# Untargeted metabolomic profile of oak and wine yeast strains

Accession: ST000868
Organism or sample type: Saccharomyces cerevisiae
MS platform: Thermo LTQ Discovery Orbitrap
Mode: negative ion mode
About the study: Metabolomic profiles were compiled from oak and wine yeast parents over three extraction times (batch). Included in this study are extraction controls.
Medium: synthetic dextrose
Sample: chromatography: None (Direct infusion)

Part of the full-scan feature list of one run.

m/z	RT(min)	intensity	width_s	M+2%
198.905	0.36	1.8e5	11	-
115.017	0.36	1.6e5	11	-
164.010	0.36	1.1e5	8	-
154.916	0.36	6.5e4	11	-
182.931	0.36	5.2e4	7	-
97.030	0.36	4.3e4	3	-
87.285	0.36	3.6e4	9	-
234.882	0.36	3.4e4	4	-
134.926	0.36	2.9e4	4	-
656.275	0.37	3.8e5	5	-
656.126	0.37	2.9e5	4	-
164.030	0.37	9.4e4	3	-
163.998	0.37	7.6e4	5	-
656.085	0.38	5.5e5	7	-
160.950	0.38	1.0e5	9	-
72.912	0.38	9.4e4	8	-
196.962	0.38	8.2e4	8	-
238.859	0.38	8.1e4	7	-
272.837	0.38	6.6e4	10	-
272.828	0.38	6.3e4	10	-
73.030	0.38	4.0e4	4	-
234.872	0.38	3.1e4	7	-
656.517	0.39	4.0e5	2	-
236.861	0.39	3.2e5	7	-
59.050	0.39	2.8e5	6	-
159.007	0.39	1.8e5	12	-
220.887	0.39	1.5e5	5	-
656.774	0.39	1.3e5	3	-
164.122	0.39	9.9e4	3	-
72.943	0.39	9.9e4	2	-
336.817	0.39	9.8e4	6	-
116.960	0.39	9.6e4	7	-
164.065	0.39	9.0e4	11	-
164.138	0.39	6.6e4	3	-
72.948	0.39	5.2e4	8	-
164.168	0.39	4.7e4	4	-
292.827	0.39	3.0e4	5	-
338.816	0.39	3.0e4	3	-
656.398	0.39	3.9e5	13	-
656.670	0.39	2.0e5	4	-
